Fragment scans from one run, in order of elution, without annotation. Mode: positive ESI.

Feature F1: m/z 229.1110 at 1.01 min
peak 123.082 8; peak 124.033 20; peak 133.039 7; peak 135.111 9; peak 142.045 7; peak 148.992 3; peak 149.997 10; peak 162.061 100; peak 164.070 10; peak 167.003 7; peak 177.063 8; peak 183.113 12; peak 187.001 10; peak 189.024 18; peak 205.010 7; peak 205.047 10; peak 207.030 20; peak 208.032 8

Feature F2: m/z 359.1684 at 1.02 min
peak 154.076 4; peak 157.084 100; peak 158.009 4; peak 158.087 3; peak 166.085 4; peak 173.036 4; peak 177.040 4; peak 179.068 4; peak 181.071 13; peak 193.032 3; peak 194.037 4; peak 195.054 6; peak 203.075 3; peak 209.077 3; peak 211.043 3; peak 212.049 5; peak 213.058 6; peak 218.059 4; peak 223.045 21; peak 223.095 2; peak 226.064 6; peak 226.090 3; peak 230.099 3; peak 241.057 27; peak 241.995 4; peak 245.050 5; peak 289.150 3; peak 294.691 5; peak 299.118 4; peak 300.098 3; peak 311.141 17; peak 315.121 3; peak 323.119 5; peak 357.142 9; peak 357.239 4; peak 357.371 3

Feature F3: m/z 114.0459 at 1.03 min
peak 105.038 100; peak 114.043 63

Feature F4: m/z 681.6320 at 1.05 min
peak 134.065 4; peak 154.075 100; peak 155.079 3; peak 173.052 5; peak 191.057 11; peak 207.064 3; peak 209.069 2; peak 221.111 5; peak 299.966 2; peak 307.144 19; peak 308.148 2; peak 319.932 2; peak 321.932 3; peak 410.848 3; peak 418.963 3; peak 424.961 2; peak 426.923 3; peak 483.958 3; peak 484.994 3; peak 500.931 2; peak 547.527 65; peak 547.689 4; peak 548.032 16; peak 548.155 3; peak 548.531 4; peak 549.039 2; peak 551.292 3; peak 556.532 9; peak 557.036 5; peak 564.929 3; peak 565.979 3; peak 566.912 3; peak 614.578 8; peak 615.075 3; peak 616.068 3; peak 677.979 4

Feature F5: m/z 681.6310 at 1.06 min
peak 115.007 5; peak 154.029 4; peak 154.075 100; peak 155.073 4; peak 156.075 5; peak 191.061 13; peak 207.055 4; peak 208.060 4; peak 209.072 8; peak 307.145 36; peak 308.154 5; peak 402.867 5; peak 418.768 5; peak 420.497 5; peak 424.910 5; peak 424.954 4; peak 451.960 5; peak 495.949 4; peak 542.831 4; peak 547.531 95; peak 547.601 5; peak 548.032 41; peak 548.490 5; peak 548.531 5; peak 556.534 30; peak 557.046 5; peak 557.533 5; peak 563.979 4; peak 565.946 4; peak 570.044 5; peak 614.576 10; peak 615.064 5; peak 615.579 6; peak 676.995 4; peak 677.981 6; peak 679.282 4

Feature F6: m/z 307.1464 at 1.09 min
peak 131.000 16; peak 154.075 100; peak 171.036 18; peak 191.058 69; peak 206.042 21; peak 209.072 38; peak 210.081 19; peak 211.061 19; peak 222.980 23; peak 223.163 15; peak 247.082 13; peak 247.966 21; peak 249.102 15; peak 251.090 24; peak 263.019 16; peak 263.074 31; peak 263.956 6; peak 275.061 23; peak 289.074 18; peak 289.105 20; peak 305.138 25; peak 305.159 56

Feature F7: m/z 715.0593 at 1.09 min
peak 312.930 6; peak 314.854 12; peak 332.869 5; peak 352.868 6; peak 368.891 6; peak 370.974 6; peak 374.823 9; peak 374.844 9; peak 392.834 23; peak 393.852 5; peak 406.997 10; peak 410.840 22; peak 412.836 8; peak 428.851 31; peak 429.855 10; peak 430.943 5; peak 446.869 41; peak 447.863 7; peak 448.956 10; peak 464.874 22; peak 465.868 6; peak 466.954 15; peak 475.803 5; peak 482.873 6; peak 482.934 5; peak 484.965 15; peak 485.960 8; peak 502.979 9; peak 503.986 5; peak 551.826 6; peak 562.944 5; peak 563.354 5; peak 563.968 7; peak 580.960 100; peak 581.959 24; peak 582.951 17

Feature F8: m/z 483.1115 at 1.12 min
peak 186.924 4; peak 186.961 4; peak 191.060 6; peak 196.945 6; peak 209.075 4; peak 225.226 4; peak 228.985 4; peak 233.931 4; peak 234.977 8; peak 247.019 5; peak 255.981 5; peak 257.000 9; peak 262.995 5; peak 275.006 11; peak 281.973 6; peak 293.023 18; peak 302.998 14; peak 307.981 4; peak 308.148 4; peak 321.017 46; peak 339.926 5; peak 345.088 9; peak 346.291 4; peak 347.010 11; peak 361.059 4; peak 363.038 7; peak 363.099 11; peak 364.088 5; peak 369.050 7; peak 372.963 7; peak 385.152 6; peak 387.174 6; peak 391.096 100; peak 392.110 10; peak 403.921 4; peak 437.101 13

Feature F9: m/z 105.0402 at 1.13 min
peak 105.041 100

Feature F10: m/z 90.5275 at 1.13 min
peak 79.018 54; peak 88.024 100

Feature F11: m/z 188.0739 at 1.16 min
peak 101.065 15; peak 118.063 11; peak 125.988 12; peak 134.941 10; peak 144.020 9; peak 144.085 11; peak 146.060 53; peak 157.090 7; peak 162.012 19; peak 166.948 10; peak 170.963 13; peak 171.040 10; peak 173.051 17; peak 188.071 100

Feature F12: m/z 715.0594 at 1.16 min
peak 272.966 4; peak 299.940 4; peak 314.851 13; peak 316.897 4; peak 332.933 4; peak 350.879 6; peak 352.876 4; peak 368.889 11; peak 374.824 19; peak 377.140 5; peak 388.997 4; peak 389.022 4; peak 392.833 22; peak 408.985 4; peak 410.856 17; peak 411.845 8; peak 428.854 32; peak 429.871 4; peak 430.851 9; peak 431.852 4; peak 446.870 31; peak 447.864 8; peak 464.869 16; peak 466.871 6; peak 466.954 5; peak 482.885 5; peak 484.985 8; peak 485.973 4; peak 486.971 4; peak 536.432 4; peak 562.930 8; peak 580.292 4; peak 580.957 100; peak 581.958 25; peak 582.958 20; peak 586.063 9

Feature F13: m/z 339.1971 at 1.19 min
peak 129.107 9; peak 132.085 5; peak 140.069 6; peak 144.077 5; peak 146.057 7; peak 157.082 7; peak 170.056 4; peak 187.791 4; peak 188.072 100; peak 188.109 3; peak 189.072 12; peak 205.073 7; peak 205.099 71; peak 206.099 7; peak 230.143 7; peak 252.056 9; peak 252.093 7; peak 252.910 9; peak 261.950 9; peak 276.950 8; peak 280.156 5; peak 288.897 8; peak 291.158 7; peak 292.173 13; peak 293.093 9; peak 294.165 3; peak 308.905 8; peak 310.904 6; peak 312.924 8; peak 316.119 7; peak 320.016 9; peak 321.382 7; peak 323.898 7; peak 337.201 7

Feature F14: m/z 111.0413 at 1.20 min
peak 88.023 56; peak 90.528 100; peak 92.864 3; peak 99.532 60; peak 100.035 24; peak 101.792 5

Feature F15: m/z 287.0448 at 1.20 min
peak 87.028 5; peak 111.125 4; peak 125.056 5; peak 130.046 5; peak 154.076 100; peak 154.120 5; peak 157.085 33; peak 158.090 3; peak 173.076 3; peak 194.914 4; peak 195.872 2; peak 213.917 4; peak 220.941 4; peak 221.118 5; peak 228.123 3; peak 239.019 2; peak 239.131 5; peak 241.033 17; peak 243.089 3; peak 253.026 2; peak 259.052 7; peak 268.084 7; peak 269.168 10; peak 269.909 3; peak 282.915 2; peak 285.134 3

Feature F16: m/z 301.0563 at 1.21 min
peak 95.086 22; peak 133.088 26; peak 147.022 27; peak 154.074 22; peak 156.978 22; peak 157.080 18; peak 165.037 19; peak 167.024 17; peak 168.921 23; peak 172.137 24; peak 174.980 17; peak 193.059 23; peak 197.010 6; peak 199.057 20; peak 205.065 15; peak 211.068 5; peak 215.013 79; peak 216.014 22; peak 233.079 28; peak 237.064 12; peak 238.052 18; peak 248.947 23; peak 251.926 4; peak 254.874 25; peak 255.047 34; peak 259.931 18; peak 263.906 20; peak 265.033 23; peak 273.056 100; peak 274.050 20; peak 280.967 28; peak 282.917 26; peak 283.052 36; peak 283.179 58; peak 299.194 20

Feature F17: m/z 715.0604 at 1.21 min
peak 210.041 11; peak 314.855 40; peak 368.892 24; peak 374.819 20; peak 377.139 10; peak 378.444 10; peak 392.842 29; peak 393.839 9; peak 408.919 14; peak 410.842 40; peak 412.863 14; peak 428.856 22; peak 429.850 11; peak 430.849 11; peak 430.932 11; peak 446.867 49; peak 446.921 11; peak 447.861 19; peak 447.906 12; peak 448.859 13; peak 464.879 19; peak 465.816 10; peak 466.952 18; peak 468.958 14; peak 482.881 15; peak 485.965 12; peak 502.852 12; peak 502.983 19; peak 514.132 9; peak 562.986 11; peak 570.441 10; peak 572.551 11; peak 580.959 100; peak 581.960 45; peak 582.950 40; peak 670.975 9

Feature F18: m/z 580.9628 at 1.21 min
peak 256.908 12; peak 295.370 17; peak 298.856 23; peak 300.869 22; peak 314.852 20; peak 315.853 20; peak 332.859 15; peak 350.870 19; peak 357.814 18; peak 368.878 12; peak 374.823 48; peak 378.924 14; peak 388.981 33; peak 392.831 79; peak 393.824 18; peak 396.168 19; peak 409.481 13; peak 409.901 19; peak 410.836 12; peak 428.851 66; peak 436.834 14; peak 442.188 14; peak 445.962 20; peak 446.850 19; peak 448.852 39; peak 462.049 15; peak 464.879 36; peak 464.927 14; peak 466.962 22; peak 472.258 24; peak 484.969 17; peak 491.038 13; peak 492.096 11; peak 502.971 18; peak 562.954 54; peak 580.956 100

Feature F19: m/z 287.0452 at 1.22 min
peak 99.044 6; peak 101.059 6; peak 106.053 8; peak 133.014 3; peak 134.058 6; peak 154.076 100; peak 156.083 7; peak 157.084 26; peak 157.115 4; peak 158.083 6; peak 188.025 5; peak 191.054 7; peak 212.992 7; peak 237.069 5; peak 241.036 18; peak 243.037 5; peak 249.105 8; peak 259.046 16; peak 261.049 9; peak 263.990 8; peak 267.004 8; peak 269.027 11; peak 269.166 11; peak 270.028 5; peak 270.172 6; peak 271.915 3; peak 276.932 10; peak 278.935 8; peak 279.067 9; peak 285.125 5

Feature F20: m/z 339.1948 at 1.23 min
peak 114.038 5; peak 146.056 7; peak 159.091 8; peak 171.176 8; peak 188.071 64; peak 189.065 5; peak 189.077 6; peak 201.099 7; peak 203.064 5; peak 204.076 6; peak 205.098 100; peak 206.108 13; peak 207.106 15; peak 209.070 5; peak 228.919 13; peak 237.063 7; peak 253.119 5; peak 254.142 5; peak 265.869 9; peak 273.883 5; peak 280.162 4; peak 292.891 7; peak 298.924 9; peak 308.902 9; peak 309.908 5; peak 321.244 5; peak 326.803 2; peak 331.207 8; peak 331.382 12

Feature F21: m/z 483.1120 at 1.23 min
peak 175.071 12; peak 196.942 12; peak 232.910 16; peak 232.961 21; peak 233.896 15; peak 257.003 23; peak 275.017 33; peak 277.095 16; peak 290.905 12; peak 293.029 33; peak 294.033 12; peak 307.143 20; peak 314.852 18; peak 321.007 24; peak 322.013 14; peak 333.066 14; peak 345.094 11; peak 347.013 26; peak 348.009 10; peak 351.883 10; peak 363.100 20; peak 369.816 19; peak 374.817 19; peak 376.824 11; peak 378.925 10; peak 383.917 13; peak 391.095 100; peak 392.088 18; peak 394.950 12; peak 395.862 10; peak 405.968 11; peak 410.840 14; peak 437.101 29; peak 444.837 10; peak 446.862 20; peak 463.081 11

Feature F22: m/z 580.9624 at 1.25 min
peak 133.065 19; peak 157.080 14; peak 211.175 20; peak 255.019 32; peak 314.850 17; peak 315.853 15; peak 332.864 22; peak 350.885 19; peak 356.908 17; peak 356.977 19; peak 368.888 28; peak 372.971 19; peak 392.834 45; peak 396.910 19; peak 401.844 17; peak 404.767 17; peak 407.023 21; peak 410.844 43; peak 412.826 20; peak 428.854 24; peak 428.976 14; peak 429.852 15; peak 445.144 17; peak 446.863 39; peak 447.879 17; peak 461.035 18; peak 464.862 19; peak 482.879 19; peak 482.951 19; peak 485.035 14; peak 486.952 20; peak 488.419 14; peak 500.785 15; peak 513.797 27; peak 544.786 22; peak 580.956 100

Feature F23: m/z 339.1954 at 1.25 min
peak 132.077 3; peak 146.062 14; peak 157.081 9; peak 170.056 8; peak 171.068 8; peak 183.099 8; peak 188.071 100; peak 189.083 11; peak 203.081 8; peak 205.098 77; peak 205.138 13; peak 207.112 33; peak 209.071 12; peak 221.854 7; peak 235.157 4; peak 255.885 9; peak 258.907 8; peak 270.877 11; peak 274.869 5; peak 280.158 7; peak 283.176 7; peak 287.100 8; peak 288.976 7; peak 289.922 15; peak 302.956 9; peak 306.902 8; peak 310.910 10; peak 318.876 11; peak 337.108 16; peak 337.399 10

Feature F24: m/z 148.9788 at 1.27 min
peak 84.958 100; peak 88.982 50; peak 96.035 68; peak 102.969 50; peak 104.030 56; peak 105.039 45; peak 115.005 38; peak 117.047 78; peak 120.976 40; peak 130.007 53

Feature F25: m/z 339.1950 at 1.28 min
peak 139.050 7; peak 144.083 3; peak 146.058 6; peak 170.068 7; peak 172.070 4; peak 175.081 6; peak 188.072 57; peak 189.079 8; peak 190.073 4; peak 192.903 7; peak 203.077 4; peak 205.099 100; peak 206.098 8; peak 206.136 4; peak 207.107 12; peak 211.044 3; peak 221.092 4; peak 233.110 5; peak 238.927 6; peak 264.873 3; peak 281.878 4; peak 284.895 4; peak 289.916 4; peak 291.160 7; peak 292.931 4; peak 293.166 3; peak 298.905 4; peak 303.901 5; peak 308.904 4; peak 309.909 3; peak 320.211 4; peak 321.026 4; peak 328.805 3; peak 337.106 7; peak 337.196 4; peak 337.238 3

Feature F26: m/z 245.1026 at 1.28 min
peak 154.077 100; peak 205.084 80; peak 211.031 49; peak 216.967 72; peak 227.052 54; peak 228.981 70; peak 235.080 61; peak 239.932 91

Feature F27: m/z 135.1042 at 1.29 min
peak 77.059 39; peak 97.958 78; peak 117.097 48; peak 117.840 23; peak 124.973 14; peak 125.994 49; peak 129.071 14; peak 135.103 100

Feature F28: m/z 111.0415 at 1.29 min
peak 74.974 11; peak 88.024 100; peak 95.013 23; peak 97.027 65

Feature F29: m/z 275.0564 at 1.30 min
peak 113.022 34; peak 143.036 28; peak 157.080 30; peak 175.984 35; peak 178.993 26; peak 189.016 39; peak 194.911 34; peak 197.074 61; peak 198.003 26; peak 198.930 27; peak 200.093 34; peak 203.074 21; peak 203.935 29; peak 207.038 37; peak 214.018 28; peak 216.017 48; peak 216.973 23; peak 218.018 32; peak 234.948 88; peak 235.030 71; peak 235.950 38; peak 238.040 32; peak 239.039 24; peak 248.934 31; peak 252.956 60; peak 254.879 24; peak 256.053 34; peak 256.951 25; peak 256.994 30; peak 257.045 100; peak 257.966 19; peak 270.938 25; peak 271.975 26; peak 273.054 19; peak 273.098 68; peak 275.054 71

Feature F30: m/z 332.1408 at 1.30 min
peak 148.096 10; peak 178.982 14; peak 191.058 13; peak 209.068 8; peak 219.056 55; peak 236.226 10; peak 237.066 100; peak 237.152 10; peak 237.215 4; peak 238.061 11; peak 243.302 5; peak 248.962 9; peak 258.896 14; peak 269.171 5; peak 274.992 18; peak 275.893 16; peak 276.890 19; peak 277.908 11; peak 286.893 10; peak 287.881 10; peak 294.914 32; peak 294.953 13; peak 300.904 12; peak 305.084 10; peak 309.784 8; peak 309.925 10; peak 310.093 4; peak 310.178 4; peak 310.309 8; peak 310.999 4; peak 312.926 36; peak 313.923 15; peak 314.024 10; peak 314.907 17; peak 316.141 9; peak 320.880 13

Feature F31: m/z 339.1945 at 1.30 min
peak 120.042 7; peak 129.103 6; peak 157.084 9; peak 185.019 11; peak 188.070 100; peak 189.074 13; peak 203.073 2; peak 205.096 56; peak 206.108 11; peak 207.110 36; peak 245.038 13; peak 248.882 7; peak 251.999 12; peak 260.914 7; peak 262.865 11; peak 266.956 9; peak 275.862 10; peak 277.844 3; peak 280.170 9; peak 283.843 3; peak 295.025 4; peak 301.934 8; peak 304.026 7; peak 307.959 8; peak 308.906 10; peak 312.099 8; peak 314.209 3; peak 321.892 10; peak 322.958 8; peak 332.864 5; peak 336.912 11; peak 337.093 8

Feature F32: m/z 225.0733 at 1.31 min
peak 137.030 61; peak 145.015 34; peak 157.082 41; peak 166.954 47; peak 184.974 83; peak 185.108 9; peak 185.947 55; peak 188.148 38; peak 192.996 39; peak 194.909 31; peak 197.079 100; peak 202.980 57; peak 205.057 20; peak 207.213 42; peak 223.070 17

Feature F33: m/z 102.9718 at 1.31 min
peak 79.019 18; peak 84.960 100; peak 97.025 15; peak 99.529 22

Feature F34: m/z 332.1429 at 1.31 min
peak 115.006 10; peak 139.036 10; peak 171.028 6; peak 183.117 9; peak 189.042 10; peak 189.237 5; peak 191.059 14; peak 209.070 14; peak 210.074 5; peak 219.054 48; peak 220.059 7; peak 229.176 7; peak 234.862 10; peak 234.944 14; peak 237.066 100; peak 238.072 22; peak 240.881 11; peak 252.022 8; peak 262.921 8; peak 276.910 22; peak 276.937 5; peak 294.922 11; peak 294.951 8; peak 295.009 8; peak 296.919 19; peak 301.952 8; peak 303.084 6; peak 304.145 8; peak 305.012 11; peak 312.927 55; peak 313.023 9; peak 314.933 8; peak 315.872 11; peak 317.170 10; peak 317.926 17; peak 323.279 6

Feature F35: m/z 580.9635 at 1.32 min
peak 163.034 24; peak 254.889 29; peak 255.066 22; peak 296.847 23; peak 330.885 27; peak 332.872 21; peak 348.919 23; peak 349.406 27; peak 356.818 31; peak 374.816 59; peak 388.883 21; peak 388.972 21; peak 388.989 26; peak 389.045 24; peak 392.832 91; peak 393.909 24; peak 400.136 34; peak 410.844 30; peak 421.921 34; peak 428.860 63; peak 443.504 19; peak 443.838 23; peak 446.864 100; peak 447.874 36; peak 448.932 20; peak 452.797 19; peak 459.124 23; peak 464.892 28; peak 484.967 39; peak 485.982 31; peak 486.979 22; peak 517.630 26; peak 536.849 22; peak 556.184 27; peak 564.950 46; peak 580.965 31

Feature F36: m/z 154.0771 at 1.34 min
peak 87.029 4; peak 96.035 8; peak 100.990 3; peak 105.038 7; peak 112.989 2; peak 114.045 10; peak 115.008 4; peak 116.051 3; peak 118.093 2; peak 123.051 2; peak 125.005 1; peak 125.056 14; peak 128.039 2; peak 131.005 1; peak 132.047 2; peak 133.019 2; peak 133.049 2; peak 134.058 5; peak 134.097 1; peak 134.941 1; peak 135.013 2; peak 136.104 3; peak 136.992 1; peak 141.049 1; peak 142.985 2; peak 144.031 3; peak 144.884 1; peak 148.032 2; peak 151.034 2; peak 154.075 100

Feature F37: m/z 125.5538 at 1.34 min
peak 84.959 42; peak 84.974 27; peak 88.954 30; peak 88.990 8; peak 89.962 69; peak 96.040 37; peak 97.010 40; peak 105.038 52; peak 106.992 72; peak 107.103 5; peak 107.976 26; peak 114.044 100

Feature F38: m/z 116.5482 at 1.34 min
peak 87.028 8; peak 99.051 17; peak 104.993 10; peak 105.039 54; peak 113.004 16; peak 114.044 100; peak 115.006 4; peak 115.047 18

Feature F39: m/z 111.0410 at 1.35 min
peak 87.999 16; peak 88.024 100; peak 97.027 32; peak 98.031 30

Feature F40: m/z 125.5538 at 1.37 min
peak 84.959 59; peak 88.959 15; peak 89.971 24; peak 97.988 16; peak 99.008 9; peak 104.032 24; peak 105.039 100; peak 105.895 2; peak 120.993 18

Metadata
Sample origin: Homo sapiens
Instrument: maXis
Material: facial skin swab
Method: C18 reverse phase, ESI positive, maXis
Extract: ethanol-water 1:1
Clinical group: healthy
Project: Shiseido skin samples
Keywords: skin, beauty products
Repository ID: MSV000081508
